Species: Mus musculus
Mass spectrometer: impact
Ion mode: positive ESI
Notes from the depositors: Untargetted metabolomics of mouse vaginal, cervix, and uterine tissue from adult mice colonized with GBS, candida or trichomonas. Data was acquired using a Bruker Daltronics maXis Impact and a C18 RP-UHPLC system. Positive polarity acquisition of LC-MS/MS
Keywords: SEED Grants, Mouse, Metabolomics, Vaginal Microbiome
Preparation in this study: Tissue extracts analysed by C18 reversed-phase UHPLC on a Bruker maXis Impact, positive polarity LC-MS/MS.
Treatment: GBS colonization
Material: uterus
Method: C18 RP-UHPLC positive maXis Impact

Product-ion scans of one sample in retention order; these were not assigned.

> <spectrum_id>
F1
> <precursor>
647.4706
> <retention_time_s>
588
  peak_mz abundance
 226.9477         2
 313.2666         2
 330.8788         3
 335.2088        11
 391.2374         8
 398.8626         2
 466.8588         2
 629.7490         2
 644.0815         7
 644.4157        11
 644.7488         5
 645.0878         3
 645.4442         3
 647.4708       100
END

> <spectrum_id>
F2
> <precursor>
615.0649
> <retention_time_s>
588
  peak_mz abundance
 226.9457         4
 344.8016         3
 402.8170         3
 611.4097         3
 611.9108        12
 612.4055         5
 613.3399         4
 613.4234        16
 615.0653       100
END

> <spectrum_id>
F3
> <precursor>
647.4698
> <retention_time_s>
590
  peak_mz abundance
 226.9449         2
 308.8993         2
 313.2699         3
 335.2112        12
 336.2151         2
 391.2379         8
 392.2431         3
 398.8631         2
 507.3549         1
 644.0803         5
 644.4139         7
 644.7456         3
 645.4579         7
 647.4710       100
END

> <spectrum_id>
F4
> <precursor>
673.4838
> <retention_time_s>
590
  peak_mz abundance
 184.0686         2
 226.9443         3
 265.9585         3
 335.2114        14
 336.2197         2
 391.2346         5
 392.2373         3
 640.4358         2
 640.9294         3
 670.4390         3
 671.4316         2
 671.4704         4
 673.4860       100
END

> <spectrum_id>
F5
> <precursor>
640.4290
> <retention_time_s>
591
  peak_mz abundance
 313.2614         2
 322.8571         3
 340.8690         2
 390.8514         3
 430.8385         3
 458.8297         2
 480.8067         2
 500.8189         2
 614.7283         5
 615.0615         6
 615.3979         3
 638.7344        10
 640.4298       100
END

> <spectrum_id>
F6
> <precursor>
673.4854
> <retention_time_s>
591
  peak_mz abundance
 226.9451         2
 265.9561         5
 335.2112        13
 336.2106         2
 339.2842         2
 391.2378         6
 392.2405         2
 559.3858         2
 640.4296         3
 640.9359         3
 670.4087         2
 670.4585         5
 671.4813         4
 673.4860       100
END

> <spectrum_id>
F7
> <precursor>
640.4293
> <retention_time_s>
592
  peak_mz abundance
 216.9208         1
 226.9464         1
 322.8632         1
 333.1985         1
 390.8414         2
 391.8409         1
 430.8309         1
 458.8330         1
 614.7313         2
 615.0717         1
 615.3958         2
 615.7304         2
 638.7366         5
 640.4308       100
END

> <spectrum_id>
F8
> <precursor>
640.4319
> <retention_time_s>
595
  peak_mz abundance
 158.9613         1
 226.9432         1
 293.2030         1
 313.2621         1
 322.8612         1
 333.1985         1
 362.8460         1
 389.2159         1
 390.8401         2
 430.8356         1
 458.8321         1
 615.0693         1
 638.7315         2
 640.4312       100
END

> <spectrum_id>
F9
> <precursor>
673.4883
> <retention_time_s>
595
  peak_mz abundance
 226.9472         5
 265.9567         6
 333.1989        13
 335.2121        10
 339.2791         4
 389.2239         5
 640.4326        14
 640.9315         7
 670.4551         4
 671.4697        94
 673.4846       100
END

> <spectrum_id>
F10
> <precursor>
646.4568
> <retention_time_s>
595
  peak_mz abundance
 240.9099         3
 308.8929         3
 313.2671         5
 330.8749         2
 333.1965        24
 389.2238        17
 390.2271         6
 642.9024         4
 643.1487         3
 643.3939         5
 643.7441         4
 644.0847         6
 644.4202         2
 646.4583       100
END

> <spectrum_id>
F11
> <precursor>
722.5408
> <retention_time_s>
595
  peak_mz abundance
 148.9952         3
 184.0692         5
 226.9459        14
 243.9403         3
 540.4617         4
 655.4781        11
 656.4802         5
 719.4876         6
 722.5374       100
END

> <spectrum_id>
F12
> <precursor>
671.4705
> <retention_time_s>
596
  peak_mz abundance
 226.9486         6
 265.9561         2
 333.1976        11
 339.2815         3
 352.8261         2
 389.2209         6
 390.2228         2
 640.4288         3
 640.9254         4
 648.7601         3
 649.1009         3
 649.4271         4
 669.4478         3
 671.4690       100
END

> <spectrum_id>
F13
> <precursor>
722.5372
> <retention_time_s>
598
  peak_mz abundance
 184.0704         3
 226.9480         5
 540.4613         2
 653.4584         2
 655.4730         2
 719.4510         3
 719.9901         2
 722.5369       100
END

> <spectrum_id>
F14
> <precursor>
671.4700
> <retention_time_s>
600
  peak_mz abundance
 158.9610         2
 226.9463         5
 265.9555         4
 333.1974        17
 334.2014         3
 339.2884         3
 352.8243         3
 389.2231         6
 648.7570        11
 649.0905         8
 649.4169         6
 669.4506        15
 669.9660         6
 671.4702       100
END

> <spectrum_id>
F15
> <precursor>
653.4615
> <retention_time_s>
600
  peak_mz abundance
 158.9616         3
 226.9486        11
 243.9347         3
 317.2023        14
 318.2088         3
 373.2244         5
 374.2289         2
 634.4114         2
 634.7479         2
 649.7540         4
 650.0743         3
 651.0734         2
 651.4151         3
 653.4591       100
END

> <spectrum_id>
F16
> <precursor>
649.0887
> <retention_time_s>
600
  peak_mz abundance
 158.9593         7
 226.9474        16
 243.9364         4
 293.2015         3
 308.9004         4
 317.2046        11
 330.8796         6
 339.2807         4
 373.2233         4
 645.4557         9
 646.4582        18
 647.4628        10
 649.0902       100
END

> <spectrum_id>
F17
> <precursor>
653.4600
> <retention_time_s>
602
  peak_mz abundance
 158.9623         3
 226.9454         5
 243.9358         2
 317.2013        17
 318.2050         3
 337.2638         2
 373.2243         6
 634.0762         3
 634.4125         3
 634.7458         2
 650.0933         3
 650.4135         2
 651.0693         2
 653.4597       100
END

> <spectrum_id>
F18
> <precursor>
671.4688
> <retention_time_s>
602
  peak_mz abundance
 158.9614         5
 226.9468        15
 265.9560        12
 333.1965        14
 352.8245         6
 389.2238         5
 648.7598         8
 649.0801         7
 649.4319         8
 649.7495         5
 668.4395         4
 669.4495        82
 669.9510        64
 671.4672       100
END

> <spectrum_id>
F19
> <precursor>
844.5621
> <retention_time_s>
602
  peak_mz abundance
 184.0735         2
 844.5635       100
END

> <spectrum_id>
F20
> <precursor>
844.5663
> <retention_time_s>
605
  peak_mz abundance
 226.9472         3
 548.7985         6
 566.8181         3
 844.5627       100
END

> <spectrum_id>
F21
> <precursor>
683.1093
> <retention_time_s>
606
  peak_mz abundance
 226.9479         7
 430.8316         9
 668.6680         5
 679.4278         8
 680.4490        10
 681.4316         6
 681.5147         6
 683.1093       100
END

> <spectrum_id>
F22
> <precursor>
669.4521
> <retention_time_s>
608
  peak_mz abundance
  90.9735         2
 129.9850         1
 158.9623         3
 226.9476         7
 265.9594         1
 294.9372         1
 311.2951         1
 333.1969         2
 390.2276         1
 603.4542         1
 649.0997         1
 667.4346         1
 667.9172         2
 669.4518       100
END

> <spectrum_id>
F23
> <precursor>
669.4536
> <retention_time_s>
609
  peak_mz abundance
  90.9746         2
 129.9857         1
 158.9614         5
 226.9464         7
 265.9558         2
 333.1968         1
 352.8260         2
 603.4482         1
 635.1592         1
 667.5746         1
 667.9238         1
 669.4526       100
END

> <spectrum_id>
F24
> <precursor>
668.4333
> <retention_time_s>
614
  peak_mz abundance
  90.9747         8
 158.9606        18
 226.9463        35
 227.9538         4
 352.8266         7
 668.4370       100
END

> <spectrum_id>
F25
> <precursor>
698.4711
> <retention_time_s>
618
  peak_mz abundance
  90.9748         4
 158.9611        12
 184.0683         2
 226.9469        28
 311.2887        12
 312.2954         4
 362.9193         5
 629.4633         7
 630.4692         2
 682.4272         2
 682.6780         2
 695.4773         2
 696.6321         6
 698.4739       100
END

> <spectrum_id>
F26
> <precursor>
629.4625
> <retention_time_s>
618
  peak_mz abundance
  90.9729         1
 158.9610         5
 226.9476         7
 313.2657         2
 317.2050         9
 362.8528         2
 373.2287         5
 375.2408         2
 558.4802         3
 559.4790         3
 629.4631       100
END

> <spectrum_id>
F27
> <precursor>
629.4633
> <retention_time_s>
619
  peak_mz abundance
  90.9746         2
 158.9618         2
 226.9493        10
 313.2708         1
 317.2038        12
 318.2050         2
 319.2075         1
 373.2286         7
 374.2296         2
 558.4736         6
 559.4764         4
 629.4625       100
END

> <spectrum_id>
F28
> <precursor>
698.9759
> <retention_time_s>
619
  peak_mz abundance
  90.9758         3
 158.9616         9
 226.9472        29
 294.9344         3
 311.2889        13
 312.2941         2
 362.9167         4
 629.4664         8
 682.6840         2
 696.6312         3
 696.7763         3
 697.1202         4
 697.4595         6
 698.9767       100
END

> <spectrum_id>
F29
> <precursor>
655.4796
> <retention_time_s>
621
  peak_mz abundance
 158.9616         4
 226.9471         4
 243.9355         2
 317.2002        11
 318.2073         2
 339.2832         2
 373.2264         6
 374.2281         2
 653.4289        20
 653.7619        21
 655.4767       100
END

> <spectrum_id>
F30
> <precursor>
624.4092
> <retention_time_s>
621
  peak_mz abundance
 539.9932        10
 622.0150       100
 624.4106        10
END
